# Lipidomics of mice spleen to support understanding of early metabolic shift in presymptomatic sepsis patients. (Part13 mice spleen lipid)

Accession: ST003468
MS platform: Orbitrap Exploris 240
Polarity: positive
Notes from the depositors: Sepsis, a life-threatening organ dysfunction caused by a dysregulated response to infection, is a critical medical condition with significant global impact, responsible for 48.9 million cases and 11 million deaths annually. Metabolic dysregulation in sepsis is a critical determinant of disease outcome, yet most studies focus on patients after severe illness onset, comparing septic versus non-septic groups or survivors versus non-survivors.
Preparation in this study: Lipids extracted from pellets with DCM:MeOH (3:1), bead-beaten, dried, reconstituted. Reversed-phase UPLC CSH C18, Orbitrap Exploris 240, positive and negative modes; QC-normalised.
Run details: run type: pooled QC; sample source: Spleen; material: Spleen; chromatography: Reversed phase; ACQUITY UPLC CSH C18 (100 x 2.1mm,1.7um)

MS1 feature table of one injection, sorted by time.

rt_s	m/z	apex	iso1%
117	584.473	6.7e5	34
117	314.342	4.4e5	26
118	326.305	2.8e5	-
119	369.200	1.0e6	25
120	550.387	8.6e5	38
120	224.063	1.1e6	-
120	227.022	1.0e6	-
120	540.446	9.9e5	36
120	581.187	7.1e5	-
120	248.059	6.7e5	-
120	430.389	5.3e5	-
120	285.010	4.9e5	-
120	227.453	3.5e5	-
120	536.165	3.4e5	-
121	281.053	1.2e6	-
121	225.061	8.7e5	-
121	503.107	7.3e5	-
121	316.093	5.5e5	-
121	268.978	4.9e5	-
121	227.449	4.5e5	-
121	440.410	4.0e5	-
121	598.188	3.7e5	-
121	207.033	3.3e5	-
122	267.000	4.5e5	-
122	429.089	3.5e5	-
122	580.191	3.1e5	-
122	388.254	1.9e5	-
122	203.086	1.1e6	-
122	224.128	1.0e6	-
123	523.324	1.8e6	22
123	546.400	1.5e6	-
123	496.421	8.9e5	-
123	560.416	7.1e5	52
123	539.298	5.7e5	-
123	501.343	3.6e5	-
123	784.665	3.0e5	-
123	425.225	2.3e5	-
123	441.321	2.1e5	-
124	415.237	4.1e5	-
124	689.492	3.0e5	44
124	484.384	1.8e5	-
125	270.316	1.5e6	20
125	667.479	3.3e5	84
126	480.405	2.4e5	30
126	452.395	6.2e5	29
126	422.399	2.9e5	-
126	282.905	2.2e5	-
127	645.466	2.9e5	70
127	282.279	1.8e5	-
128	742.637	1.7e6	46
128	728.625	5.5e5	-
128	716.612	2.5e5	-
129	483.226	6.6e5	25
129	678.470	3.1e5	38
129	236.168	2.9e5	-
129	623.453	2.8e5	99
129	567.177	2.1e5	-
129	820.408	2.0e5	-
129	576.402	2.0e5	35
129	270.279	1.9e5	-
130	704.585	5.8e5	40
130	509.345	2.7e5	-
130	875.473	2.4e5	45
130	685.520	1.4e6	29
130	714.473	1.4e6	45
130	735.485	1.2e6	39
130	683.543	1.0e6	36
130	762.504	9.0e5	42
130	1037.772	8.5e5	59
130	729.536	6.1e5	59
130	499.189	5.5e5	23
130	680.535	5.2e5	82
130	371.240	5.1e5	24
130	798.425	5.1e5	50
130	399.259	5.1e5	42
130	408.368	4.2e5	-
130	706.990	3.4e5	-
130	401.247	3.3e5	31
130	685.030	3.2e5	-
130	391.342	2.8e5	-
130	712.590	2.8e5	-
130	413.324	2.6e5	-
130	545.195	2.4e5	35
130	813.501	2.3e5	-
130	515.161	2.2e5	-
130	1036.774	1.8e5	-
130	348.311	1.8e5	-
131	331.284	1.3e6	23
131	797.476	7.8e5	38
131	712.515	6.6e5	-
131	769.472	4.3e5	52
131	729.486	3.7e5	38
131	669.548	3.3e5	39
131	369.240	3.3e5	29
131	432.227	2.7e5	-
131	342.337	2.7e5	-
131	601.440	2.4e5	86
131	736.453	2.3e5	-
131	819.458	2.1e5	53
131	433.210	1.9e5	-
132	706.507	7.1e5	-
132	447.099	3.2e5	40
132	425.223	2.9e5	37
132	651.537	2.8e5	48
132	815.477	1.9e5	60
132	791.453	1.7e5	42
132	709.541	2.7e5	60
132	690.473	2.4e5	-
132	331.248	1.9e5	-
132	437.219	1.7e5	-
133	533.280	6.4e5	42
133	367.227	2.0e5	-
133	210.110	1.8e5	-
134	714.605	1.4e6	45
134	266.173	3.4e5	-
134	210.185	3.4e5	-
134	713.611	3.2e5	-
134	614.143	2.7e5	-
134	362.303	2.6e5	-
134	727.596	1.9e5	-
134	406.293	1.8e5	-
134	229.180	1.8e5	-
134	467.199	1.7e5	-
134	355.070	1.8e6	29
134	742.637	1.7e6	42
134	445.400	1.7e6	29
134	250.178	9.5e5	13
134	424.283	7.7e5	24
134	226.180	6.7e5	-
134	211.169	6.4e5	13
134	728.624	5.3e5	32
134	227.212	4.8e5	-
134	221.175	4.5e5	-
134	209.154	4.5e5	-
134	448.185	4.2e5	39
134	741.640	3.7e5	-
134	244.191	3.7e5	-
134	579.427	3.0e5	80
135	476.216	4.0e5	26
135	347.316	3.6e5	-
135	778.672	3.5e5	62
135	203.086	3.2e5	-
135	505.087	2.1e5	-
135	371.305	2.0e5	36
136	557.414	3.1e5	69
136	484.417	2.7e5	36
136	283.175	1.7e5	-
136	690.141	3.4e5	48
137	540.124	5.8e5	53
137	510.392	2.8e5	30
137	524.098	2.6e5	-
137	568.156	2.2e5	52
138	523.097	4.4e5	-
138	535.400	2.6e5	59
138	532.355	2.2e5	30
139	538.387	3.0e5	31
139	409.231	1.8e5	33
140	466.329	6.4e5	24
140	513.387	1.8e5	61
141	725.278	2.9e5	53
142	424.415	1.2e6	29
142	519.139	3.9e5	50
142	554.443	2.9e5	37
144	466.426	7.3e5	31
145	690.141	2.7e5	58
146	429.089	1.0e6	37
146	582.208	5.9e5	56
146	447.100	4.5e5	40
146	228.196	1.6e6	15
146	445.400	9.5e5	28
146	244.191	6.2e5	16
146	250.178	5.7e5	14
146	424.283	3.8e5	22
146	408.309	3.4e5	24
146	226.180	3.2e5	-
146	211.169	3.0e5	15
146	559.132	2.0e5	43
147	209.154	2.1e5	-
148	484.436	8.3e5	34
152	405.245	6.7e5	-
152	406.251	4.0e5	24
152	554.443	2.0e5	31
152	421.195	3.0e5	28
153	556.460	2.6e5	34
154	425.305	1.9e5	-
156	519.371	2.5e5	29
156	469.081	7.8e5	39
156	547.402	6.8e5	36
156	447.100	6.0e5	40
156	429.089	4.2e5	37
156	474.313	3.2e5	28
156	464.126	3.0e5	38
156	485.055	2.5e5	38
158	340.394	5.8e5	22
160	410.399	1.7e6	28
160	516.405	1.9e5	35
161	328.321	2.5e5	22
161	426.313	2.0e5	32
163	512.395	2.1e5	34
163	456.405	2.4e5	29
163	402.358	1.8e5	32
164	297.279	8.4e5	21
164	379.282	2.8e5	18
164	502.345	1.8e5	32
165	530.376	9.3e5	32
165	457.287	4.7e5	31
165	454.426	2.2e5	38
167	431.363	3.2e5	27
167	456.360	2.5e5	30
168	284.295	2.1e5	19
168	421.195	1.9e5	28
169	415.342	3.4e5	28
169	455.334	3.2e5	34
169	552.403	2.5e5	27
173	295.300	5.4e5	20
175	642.210	1.8e6	63
175	655.206	1.1e6	-
175	297.083	1.1e6	-
175	672.205	9.6e5	-
175	227.449	8.1e5	-
175	430.090	4.4e5	-
176	635.148	1.6e6	42
176	326.378	7.7e5	-
176	227.452	6.3e5	-
176	577.125	4.6e5	-
176	207.032	4.5e5	-
176	315.093	4.0e5	-
177	630.125	1.3e6	-
177	299.062	1.2e6	-
177	429.089	9.2e5	-
179	703.508	5.5e5	-
179	457.379	2.3e5	43
180	514.390	5.1e5	-
180	389.209	2.1e5	-
180	521.327	2.0e5	-
180	486.358	1.8e5	-
181	312.362	1.2e6	21
181	681.495	4.6e5	91
181	770.668	3.2e5	-
181	798.700	2.2e5	-
181	238.099	2.0e5	-
181	367.227	1.3e6	26
181	443.268	9.3e5	21
181	746.596	6.7e5	-
181	742.636	5.4e5	-
182	763.566	9.2e5	40
182	560.386	4.7e5	39
182	300.145	3.4e5	-
182	236.168	2.8e5	-
182	210.110	2.6e5	-
182	616.140	2.5e5	40
182	790.557	2.4e5	46
182	511.255	2.3e5	-
183	614.142	5.9e5	-
183	371.240	5.0e5	-
183	214.918	3.9e5	-
183	537.310	2.5e5	43
183	282.905	2.4e5	-
183	232.928	2.2e5	-
183	255.944	2.1e5	-
183	411.243	2.1e5	24
183	574.402	1.9e5	-
184	659.482	5.2e5	71
185	637.468	5.6e5	75
186	688.161	1.9e5	57
187	319.263	5.2e5	27
188	615.456	5.2e5	63
188	429.279	3.9e5	-
188	790.557	2.3e5	-
188	764.159	2.2e5	-
188	512.260	1.8e5	-
189	371.240	7.5e5	18
189	370.368	4.4e5	27
189	453.253	3.5e5	24
189	745.490	2.5e5	-
189	768.650	2.2e5	-
189	788.543	2.1e5	-
189	298.310	2.0e5	-
189	792.516	1.9e5	-
189	497.323	1.8e5	-
189	770.535	1.7e6	46
189	791.548	1.7e6	40
189	397.272	1.5e6	27
189	741.582	1.4e6	49
189	202.078	1.3e6	-
189	818.567	1.1e6	45
189	785.599	7.7e5	69
189	853.539	6.8e5	58
189	1121.865	5.5e5	85
189	741.093	3.9e5	-
189	376.342	3.8e5	-
189	825.534	3.7e5	-
189	763.053	3.5e5	-
189	854.488	3.4e5	61
189	517.345	3.1e5	39
189	475.342	3.1e5	-
189	869.563	2.8e5	59
189	428.293	2.7e5	-
189	460.258	2.5e5	-
189	805.568	2.4e5	-
189	203.086	2.3e5	-
189	816.575	2.3e5	-
189	983.709	1.9e5	106
189	459.240	1.9e5	-
189	461.240	1.8e5	-
189	549.455	1.8e5	-
189	876.526	1.7e5	43
190	762.569	7.8e5	-
190	760.647	6.3e5	47
190	768.578	5.9e5	-
190	427.290	5.3e5	-
190	503.328	4.8e5	-
190	785.548	4.4e5	42
190	690.140	4.2e5	63
190	654.332	2.6e5	-
190	1149.858	2.3e5	-
190	765.607	2.1e5	60
190	931.533	2.1e5	58
190	1127.884	2.0e5	-
190	593.442	4.2e5	72
190	759.651	1.9e5	-
190	725.610	1.9e5	49
190	707.600	1.7e5	69
191	511.257	7.8e5	-
191	527.220	2.9e5	27
191	331.248	2.6e5	-
191	848.516	2.4e5	75
191	512.415	2.3e5	44
191	814.560	2.0e5	40
191	465.250	2.0e5	-
191	847.516	1.8e5	-
191	501.226	1.8e5	-
191	875.519	1.7e5	-
192	784.685	5.9e5	41
192	797.702	4.0e5	-
192	336.326	2.6e5	-
192	595.208	2.0e5	-
192	579.244	1.8e5	-
192	385.237	1.7e5	-
192	798.700	1.7e6	54
192	770.668	1.4e6	42
192	571.429	6.0e5	69
192	593.158	4.9e5	62
192	769.672	3.2e5	-
192	716.401	2.8e5	53
192	443.308	1.7e5	-
193	772.464	4.1e5	59
193	783.661	3.1e5	-
194	550.235	8.8e5	53
194	564.251	2.4e5	42
194	429.089	8.8e5	35
194	549.416	6.1e5	58
194	403.278	4.5e5	27
194	505.178	4.3e5	41
194	379.282	3.4e5	-
194	658.203	2.8e5	-
194	635.129	2.3e5	45
194	659.204	2.2e5	67
194	357.300	1.9e5	-
195	630.172	4.2e5	48
195	436.342	2.3e5	-
195	672.219	1.8e5	-
196	413.266	5.4e5	33
196	391.285	5.2e5	22
196	464.374	4.5e5	46
196	415.037	2.0e5	32
196	447.099	6.2e5	36
196	360.363	4.9e5	-
196	559.131	4.9e5	55
196	575.105	4.6e5	47
196	596.223	3.4e5	50
196	556.442	2.0e5	-
196	1036.772	1.7e5	49
197	582.207	7.0e5	51
197	503.108	6.9e5	49
197	524.130	5.2e5	42
197	527.403	4.9e5	68
197	507.103	3.9e5	43
197	778.210	3.4e5	64
197	484.384	2.0e5	-
197	496.421	2.0e5	-
197	512.449	1.8e5	-
198	656.226	9.6e5	57
198	521.118	5.8e5	48
198	611.168	5.4e5	-
198	568.192	3.7e5	-
198	613.167	2.7e5	-
198	633.151	2.3e5	-
198	569.192	2.3e5	-
198	614.484	1.8e5	-
199	505.390	4.2e5	48
199	992.745	2.3e5	48
199	688.161	1.9e5	60
200	388.342	1.2e6	22
200	241.180	1.4e6	15
200	402.358	3.3e5	-
200	414.358	3.3e5	30
200	602.432	2.8e5	31
200	529.345	2.4e5	-
200	282.905	2.2e5	-
